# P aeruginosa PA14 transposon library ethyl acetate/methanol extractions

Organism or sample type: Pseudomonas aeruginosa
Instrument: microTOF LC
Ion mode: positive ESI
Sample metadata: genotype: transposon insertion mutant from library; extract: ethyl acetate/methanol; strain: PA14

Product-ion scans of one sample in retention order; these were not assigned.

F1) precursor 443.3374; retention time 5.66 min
{185.1597, 0.05}
{283.2648, 0.10}
{314.0999, 0.05}
{340.3163, 0.07}
{341.2185, 0.06}
{341.3221, 0.07}
{384.3825, 0.04}
{440.4041, 0.06}
{443.3358, 1.00}

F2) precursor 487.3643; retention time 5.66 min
{97.1001, 0.09}
{177.1139, 0.08}
{277.0474, 0.06}
{310.1138, 0.06}
{312.2275, 0.05}
{341.1832, 0.05}
{481.2408, 0.05}
{487.3654, 1.00}

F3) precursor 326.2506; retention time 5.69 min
{146.0317, 0.08}
{158.0697, 0.08}
{159.0683, 0.29}
{163.1177, 0.08}
{172.0724, 0.12}
{173.0826, 0.10}
{180.0525, 0.07}
{181.0582, 0.08}
{182.0937, 0.09}
{184.0755, 0.24}
{185.0918, 0.06}
{186.0800, 0.09}
{195.0721, 0.08}
{245.1159, 0.07}
{256.1033, 0.10}
{273.1151, 0.08}
{287.1144, 0.10}
{322.2745, 0.07}
{326.2481, 1.00}

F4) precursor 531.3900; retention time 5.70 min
{83.0823, 0.06}
{95.0884, 0.06}
{97.1064, 0.10}
{108.0830, 0.06}
{115.0708, 0.07}
{121.1028, 0.06}
{125.0938, 0.07}
{135.1169, 0.37}
{139.1445, 0.07}
{143.0227, 0.17}
{153.1279, 1.00}
{154.1332, 0.12}
{163.1487, 0.68}
{164.1484, 0.13}
{171.1383, 0.30}
{172.1364, 0.09}
{181.1617, 0.93}
{182.1580, 0.09}
{199.1717, 0.53}
{200.1702, 0.19}
{244.1688, 0.08}
{531.3845, 0.83}

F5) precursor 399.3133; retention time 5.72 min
{133.1067, 0.69}
{175.0167, 0.79}
{251.0287, 0.66}
{261.1670, 0.79}
{266.0826, 0.76}
{269.0958, 0.72}
{283.2672, 1.00}
{289.0246, 0.69}
{297.3075, 0.69}
{309.2840, 0.90}

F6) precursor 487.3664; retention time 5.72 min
{123.1242, 0.03}
{196.0615, 0.04}
{211.0886, 0.04}
{212.1020, 0.05}
{260.1688, 0.04}
{265.1166, 0.04}
{303.1830, 0.03}
{340.3128, 0.04}
{349.1647, 0.05}
{487.3627, 1.00}

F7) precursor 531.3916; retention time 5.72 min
{79.0543, 0.04}
{81.0672, 0.04}
{83.0881, 0.06}
{91.0552, 0.04}
{95.0884, 0.10}
{107.0853, 0.07}
{109.1027, 0.03}
{111.0728, 0.04}
{123.1171, 0.04}
{125.0981, 0.04}
{135.1139, 0.23}
{143.0105, 0.04}
{144.0284, 0.03}
{153.1291, 0.47}
{163.1487, 0.52}
{171.1376, 0.35}
{181.1585, 0.58}
{189.1503, 0.06}
{199.1685, 0.29}
{245.1758, 0.04}
{316.2274, 0.04}
{531.3872, 1.00}

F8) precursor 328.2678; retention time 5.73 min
{130.0653, 0.04}
{159.0707, 0.05}
{168.0716, 0.07}
{172.0458, 0.07}
{173.0408, 0.04}
{175.9370, 0.06}
{184.0747, 0.16}
{185.0842, 0.08}
{186.0858, 0.06}
{190.0222, 0.05}
{198.0926, 0.04}
{199.0627, 0.03}
{203.0936, 0.03}
{242.1414, 0.04}
{245.1060, 0.03}
{255.1216, 0.07}
{256.1748, 0.04}
{259.2546, 0.04}
{307.2138, 0.03}
{326.2512, 0.42}
{326.3784, 0.06}
{328.2649, 1.00}

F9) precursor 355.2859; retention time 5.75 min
{159.0651, 1.00}
{160.0715, 0.20}
{167.0816, 0.31}
{172.0756, 0.95}
{173.0828, 0.28}
{186.0921, 0.48}
{191.1133, 0.36}
{242.1415, 0.37}
{256.1647, 0.22}
{282.1957, 0.35}
{284.2014, 0.31}
{352.2598, 0.19}
{353.2740, 0.20}
{353.7653, 0.21}

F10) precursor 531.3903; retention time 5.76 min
{69.0669, 0.07}
{96.0917, 0.05}
{97.0688, 0.09}
{107.0823, 0.12}
{109.0998, 0.08}
{111.1125, 0.06}
{115.1119, 0.06}
{123.1172, 0.06}
{129.1366, 0.07}
{135.1178, 0.26}
{153.1280, 0.46}
{157.1097, 0.06}
{163.1473, 0.35}
{164.1452, 0.05}
{167.1393, 0.06}
{171.1386, 0.38}
{181.1591, 1.00}
{182.1627, 0.05}
{199.1721, 0.42}
{271.1879, 0.06}
{286.0957, 0.06}
{531.3857, 0.17}

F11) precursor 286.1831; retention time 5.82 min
{115.0641, 0.10}
{146.0627, 0.13}
{159.0652, 0.08}
{169.0896, 0.09}
{175.0628, 0.98}
{176.0722, 0.08}
{186.0543, 1.00}
{187.0595, 0.07}
{188.0737, 0.25}
{189.0747, 0.18}
{198.1018, 0.09}
{200.0893, 0.05}
{201.0733, 0.10}
{254.1693, 0.07}
{284.1678, 0.07}

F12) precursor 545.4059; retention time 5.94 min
{149.1285, 0.06}
{157.1173, 0.09}
{159.0646, 0.09}
{167.1478, 0.19}
{174.0984, 0.06}
{260.1579, 0.07}
{268.1707, 0.12}
{270.1836, 0.08}
{271.1808, 0.10}
{286.1919, 0.09}
{300.0938, 0.07}
{302.1067, 0.08}
{313.2077, 0.11}
{326.9822, 0.06}
{333.9806, 0.07}
{355.1442, 0.06}
{439.8464, 0.08}
{545.4042, 1.00}

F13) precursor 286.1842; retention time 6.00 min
{146.0591, 0.30}
{147.0653, 0.21}
{171.0674, 0.07}
{174.0547, 0.09}
{175.0613, 0.78}
{176.0697, 0.20}
{186.0560, 1.00}
{187.0637, 0.13}
{188.0722, 0.41}
{198.0922, 0.10}
{199.0622, 0.10}
{202.0851, 0.24}
{227.0886, 0.06}
{230.1146, 0.09}
{240.2304, 0.07}
{286.1847, 0.70}

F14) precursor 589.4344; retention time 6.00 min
{253.0824, 0.04}
{260.1580, 0.04}
{270.1942, 0.03}
{484.9525, 0.04}
{583.4762, 0.05}
{587.4345, 0.02}
{589.4263, 1.00}

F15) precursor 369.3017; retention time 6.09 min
{172.0778, 0.05}
{200.0770, 0.04}
{268.2807, 0.04}
{324.3532, 0.07}
{352.2799, 0.04}
{367.3266, 0.02}
{369.2974, 1.00}

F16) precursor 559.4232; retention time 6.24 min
{81.0733, 0.05}
{97.1006, 0.04}
{111.0863, 0.07}
{139.1151, 0.06}
{163.1493, 0.18}
{181.1595, 0.14}
{182.1634, 0.07}
{186.0898, 0.06}
{199.1701, 0.12}
{209.1890, 0.09}
{258.0871, 0.05}
{270.2169, 0.06}
{274.1702, 0.05}
{505.0345, 0.07}
{540.3521, 0.06}
{559.4202, 1.00}

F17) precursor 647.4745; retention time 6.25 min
{270.1854, 0.10}
{286.1830, 0.06}
{337.0368, 0.10}
{536.2115, 0.07}
{633.3701, 0.07}
{647.4703, 1.00}

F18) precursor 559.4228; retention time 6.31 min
{69.0775, 0.03}
{83.0824, 0.04}
{84.0904, 0.05}
{125.9909, 0.03}
{143.1045, 0.03}
{163.1500, 0.09}
{164.1615, 0.05}
{171.1345, 0.06}
{175.0799, 0.04}
{181.1574, 0.22}
{184.1726, 0.05}
{185.1513, 0.04}
{199.1668, 0.03}
{209.1974, 0.03}
{222.7401, 0.04}
{286.1758, 0.03}
{301.2078, 0.08}
{559.4166, 1.00}

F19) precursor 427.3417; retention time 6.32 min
{202.0958, 0.03}
{248.0286, 0.04}
{297.2747, 0.04}
{311.2912, 0.31}
{312.2997, 0.03}
{366.1965, 0.03}
{425.3716, 0.04}
{427.3364, 1.00}

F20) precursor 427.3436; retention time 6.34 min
{229.1969, 0.03}
{311.2960, 0.27}
{324.3421, 0.02}
{377.3911, 0.02}
{394.3806, 0.02}
{425.0640, 0.02}
{427.3388, 1.00}

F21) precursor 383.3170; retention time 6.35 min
{172.0775, 0.05}
{199.0802, 0.06}
{209.1323, 0.07}
{383.3123, 1.00}

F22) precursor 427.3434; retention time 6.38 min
{247.2454, 0.01}
{270.1835, 0.02}
{282.2483, 0.02}
{311.2935, 0.10}
{312.2945, 0.02}
{427.3383, 1.00}

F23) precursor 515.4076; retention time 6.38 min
{71.0886, 0.31}
{89.0063, 0.51}
{115.0295, 0.26}
{123.0461, 0.29}
{143.0150, 1.00}
{144.0280, 0.30}
{172.1109, 0.22}
{198.9722, 0.38}
{241.0410, 0.27}
{257.2464, 0.47}
{258.2440, 0.28}
{261.1560, 0.24}
{311.2816, 0.29}
{368.3451, 0.21}

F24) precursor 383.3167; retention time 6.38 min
{81.0728, 0.05}
{149.1284, 0.06}
{186.0972, 0.05}
{193.1447, 0.04}
{324.3431, 0.03}
{383.3129, 1.00}

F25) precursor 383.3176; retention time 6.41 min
{159.0733, 0.04}
{172.0734, 0.04}
{369.3381, 0.03}
{383.3138, 1.00}

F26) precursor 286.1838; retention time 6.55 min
{118.0709, 0.07}
{132.0424, 0.11}
{147.0732, 0.27}
{159.0648, 0.08}
{159.1613, 0.12}
{172.0777, 0.19}
{174.0516, 0.11}
{175.0634, 0.67}
{177.0714, 0.08}
{184.0771, 0.27}
{185.0816, 0.08}
{186.0535, 0.73}
{187.0551, 0.13}
{188.0736, 0.35}
{201.0728, 0.09}
{202.0916, 0.12}
{212.0813, 0.10}
{242.1311, 0.07}
{272.1992, 0.09}
{282.1416, 0.09}
{284.2916, 0.16}
{286.1811, 1.00}

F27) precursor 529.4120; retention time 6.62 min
{275.1311, 0.07}
{286.1822, 0.07}
{335.0077, 0.05}
{357.2025, 0.05}
{511.3839, 0.06}
{526.3376, 0.06}
{529.4109, 1.00}

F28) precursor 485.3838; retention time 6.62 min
{102.0930, 0.06}
{125.7836, 0.07}
{483.4115, 0.06}
{485.3781, 1.00}

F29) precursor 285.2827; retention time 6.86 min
{146.0605, 0.16}
{147.0694, 0.05}
{158.0534, 0.12}
{159.0647, 0.08}
{172.0692, 0.12}
{174.0533, 0.12}
{175.0638, 0.47}
{176.0781, 0.09}
{184.0732, 0.16}
{186.0542, 1.00}
{187.0550, 0.10}
{188.0666, 0.24}
{193.0651, 0.11}
{198.0829, 0.11}
{200.0666, 0.11}
{201.0817, 0.09}
{202.0941, 0.07}
{230.1146, 0.08}

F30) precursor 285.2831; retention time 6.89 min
{95.0820, 0.07}
{98.1074, 0.07}
{119.0702, 0.04}
{147.0694, 0.07}
{175.0646, 0.36}
{176.0600, 0.07}
{177.0713, 0.05}
{184.0856, 0.05}
{186.0549, 1.00}
{187.0572, 0.10}
{188.0738, 0.28}
{190.0921, 0.06}
{198.0840, 0.05}
{200.0701, 0.31}
{202.0862, 0.11}
{214.0834, 0.05}
{216.0931, 0.06}
{230.0276, 0.05}
{240.2305, 0.07}
{283.1272, 0.05}

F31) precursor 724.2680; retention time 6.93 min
{153.8032, 0.03}
{279.1138, 0.04}
{302.9931, 0.06}
{351.0682, 0.03}
{359.0555, 0.04}
{360.0312, 0.03}
{399.0815, 0.03}
{401.0878, 0.04}
{415.1040, 0.10}
{417.1212, 0.03}
{433.1155, 0.03}
{549.2094, 0.03}
{627.1649, 0.05}
{667.1921, 0.08}
{668.2100, 0.03}
{669.2014, 0.05}
{683.2297, 1.00}
{684.2346, 0.25}
{685.2312, 0.30}
{686.2302, 0.14}
{721.3649, 0.08}
{722.3686, 0.05}

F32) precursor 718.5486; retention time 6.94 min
{107.9705, 0.08}
{121.1094, 0.06}
{133.0914, 0.06}
{213.0397, 0.09}
{239.2332, 0.19}
{240.2399, 0.07}
{265.2504, 0.13}
{275.1191, 0.06}
{282.2743, 0.17}
{287.1843, 0.08}
{308.2904, 0.05}
{313.2597, 0.06}
{325.2781, 0.06}
{328.2527, 0.06}
{329.2250, 0.07}
{331.2020, 0.10}
{413.2646, 0.06}
{445.1013, 0.07}
{575.5273, 0.05}
{577.5173, 1.00}
{578.5212, 0.25}
{683.2272, 0.06}

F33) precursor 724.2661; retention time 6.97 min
{241.0706, 0.04}
{333.0356, 0.05}
{359.0453, 0.10}
{361.0586, 0.04}
{381.0722, 0.04}
{399.0858, 0.04}
{403.0984, 0.04}
{415.1083, 0.10}
{416.1175, 0.06}
{417.1100, 0.04}
{433.1322, 0.04}
{627.1612, 0.06}
{629.1648, 0.05}
{667.1989, 0.18}
{668.2056, 0.08}
{669.1982, 0.05}
{683.2333, 1.00}
{684.2338, 0.25}
{685.2292, 0.48}
{686.2217, 0.14}
{721.3586, 0.08}
{722.3470, 0.05}

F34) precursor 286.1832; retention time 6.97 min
{104.0531, 0.06}
{146.0596, 0.14}
{147.0652, 0.11}
{174.0533, 0.12}
{175.0630, 0.41}
{186.0549, 0.54}
{186.2015, 0.04}
{187.0570, 0.07}
{188.0688, 0.16}
{189.0826, 0.09}
{190.0743, 0.07}
{200.0704, 0.06}
{201.0724, 0.07}
{202.0883, 0.12}
{212.0641, 0.04}
{214.0830, 0.05}
{259.1819, 0.05}
{270.1938, 0.04}
{284.2027, 0.06}
{284.2886, 0.09}
{286.1827, 1.00}

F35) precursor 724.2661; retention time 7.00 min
{199.1523, 0.03}
{359.0467, 0.05}
{361.0544, 0.04}
{381.0600, 0.04}
{385.1043, 0.04}
{401.0697, 0.04}
{415.1011, 0.06}
{417.1101, 0.05}
{435.1273, 0.03}
{493.1459, 0.03}
{497.0421, 0.03}
{627.1678, 0.04}
{653.1685, 0.04}
{667.2003, 0.13}
{669.2079, 0.03}
{683.2310, 1.00}
{684.2351, 0.37}
{685.2277, 0.46}
{686.2325, 0.08}
{687.1989, 0.03}
{721.3390, 0.03}
{722.3577, 0.05}

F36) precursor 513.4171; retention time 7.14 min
{69.0720, 0.57}
{81.0728, 0.64}
{124.0876, 0.77}
{161.0725, 0.49}
{186.0538, 0.45}
{288.1901, 0.45}
{314.2123, 0.36}
{341.3474, 0.38}
{412.3262, 0.53}
{511.3755, 1.00}

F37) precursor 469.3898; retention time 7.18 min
{116.0569, 0.14}
{156.1437, 0.05}
{172.1189, 0.17}
{173.1322, 0.06}
{222.1020, 0.06}
{254.2491, 0.04}
{338.2567, 0.07}
{368.3500, 0.04}
{467.3024, 0.03}
{469.3841, 1.00}

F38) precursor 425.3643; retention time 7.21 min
{163.1419, 0.27}
{202.1134, 0.28}
{210.0921, 0.27}
{211.0632, 0.28}
{213.1425, 0.23}
{349.2117, 0.27}
{365.2449, 0.27}
{391.2606, 0.37}
{407.2914, 0.14}
{422.1036, 0.20}
{423.3309, 1.00}

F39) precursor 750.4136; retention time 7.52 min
{157.0876, 0.07}
{302.2441, 0.06}
{339.3065, 0.06}
{351.0891, 0.06}
{387.2169, 0.11}
{389.2012, 0.06}
{469.3387, 0.05}
{471.1494, 0.09}
{484.2580, 0.09}
{563.0513, 0.06}
{615.5124, 0.06}
{616.5249, 0.05}
{653.3055, 0.06}
{655.3067, 0.06}
{693.3610, 0.10}
{694.3302, 0.12}
{695.3278, 0.06}
{696.3688, 0.07}
{709.3911, 1.00}
{710.3956, 0.38}
{711.3871, 0.77}
{712.3940, 0.36}

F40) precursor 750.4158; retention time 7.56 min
{217.1174, 0.04}
{251.0928, 0.03}
{317.0661, 0.04}
{329.1694, 0.06}
{355.2340, 0.05}
{387.2300, 0.03}
{401.2007, 0.03}
{447.1690, 0.05}
{503.1646, 0.04}
{521.2296, 0.04}
{526.2125, 0.04}
{553.3842, 0.05}
{616.4629, 0.05}
{617.5228, 0.05}
{631.4409, 0.08}
{693.3731, 0.18}
{695.3579, 0.09}
{696.4133, 0.04}
{709.3975, 1.00}
{710.3926, 0.36}
{711.3955, 0.36}
{712.3918, 0.07}

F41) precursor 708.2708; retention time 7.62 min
{299.0317, 0.17}
{301.0264, 0.06}
{315.0399, 0.10}
{317.0423, 0.07}
{333.0698, 0.11}
{383.0853, 0.15}
{385.0735, 0.07}
{411.0908, 0.05}
{415.1172, 0.08}
{417.1230, 0.07}
{433.1241, 0.12}
{435.1421, 0.05}
{463.0519, 0.05}
{478.1759, 0.05}
{651.2086, 0.18}
{652.2137, 0.11}
{653.1984, 0.05}
{667.2454, 1.00}
{668.2495, 0.37}
{669.2424, 0.51}
{670.2485, 0.18}
{671.2134, 0.05}

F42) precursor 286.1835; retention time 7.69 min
{147.0750, 0.09}
{156.0825, 0.08}
{159.0668, 0.19}
{162.0549, 0.10}
{172.0715, 0.11}
{175.0687, 0.40}
{176.0742, 0.11}
{183.1811, 0.12}
{184.0794, 0.09}
{186.0553, 0.77}
{188.0744, 0.15}
{189.0853, 0.10}
{198.0859, 0.10}
{200.0643, 0.11}
{201.0934, 0.11}
{240.2336, 0.11}
{284.1829, 0.09}
{284.3372, 0.06}
{286.1854, 1.00}

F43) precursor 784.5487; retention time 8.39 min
{118.1245, 0.04}
{122.0989, 1.00}
{123.0995, 0.14}
{124.0894, 0.19}
{439.2051, 0.02}
{440.1941, 0.03}
{495.2631, 0.03}
{551.3232, 0.04}
{552.3264, 0.05}
{608.3854, 0.04}
{663.4482, 0.03}

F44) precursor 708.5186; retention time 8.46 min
{191.0254, 0.07}
{307.1085, 0.05}
{363.1782, 0.05}
{364.1628, 0.06}
{383.1386, 0.09}
{439.2003, 0.41}
{440.2172, 0.12}
{441.1992, 0.09}
{495.2667, 1.00}
{496.2656, 0.21}
{497.2755, 0.12}
{517.9632, 0.05}
{537.3958, 0.06}
{551.3268, 0.70}
{552.3425, 0.26}
{563.9379, 0.08}
{607.3896, 0.64}
{608.3956, 0.28}
{609.3879, 0.12}
{663.4575, 0.36}
{663.7195, 0.05}
{664.4623, 0.19}

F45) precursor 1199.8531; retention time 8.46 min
{537.3965, 1.00}
{538.3992, 0.26}
{539.3954, 0.06}
{540.3998, 0.01}
{663.4559, 0.01}
{664.4544, 0.01}
{685.4360, 0.15}
{686.4387, 0.06}
{687.4412, 0.01}

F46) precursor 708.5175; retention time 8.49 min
{277.2079, 0.07}
{365.1129, 0.09}
{383.1412, 0.11}
{384.1594, 0.09}
{438.2198, 0.08}
{439.2037, 0.35}
{440.2000, 0.16}
{441.2137, 0.06}
{483.1045, 0.07}
{490.9957, 0.08}
{495.2633, 1.00}
{496.2696, 0.20}
{550.5635, 0.09}
{551.3344, 0.54}
{552.3187, 0.09}
{607.3937, 0.62}
{608.3950, 0.23}
{609.4029, 0.09}
{643.7584, 0.07}
{663.4448, 0.20}
{664.4673, 0.18}
{666.4662, 0.05}

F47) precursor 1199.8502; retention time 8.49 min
{537.3988, 1.00}
{538.4000, 0.35}
{539.3981, 0.06}
{663.4516, 0.01}
{664.4625, 0.02}
{685.4402, 0.14}
{686.4452, 0.05}
{687.4448, 0.02}

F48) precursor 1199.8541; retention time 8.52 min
{537.3973, 1.00}
{538.3994, 0.31}
{539.3957, 0.09}
{540.4064, 0.01}
{663.4607, 0.02}
{685.4359, 0.14}
{686.4385, 0.06}
{687.4512, 0.02}
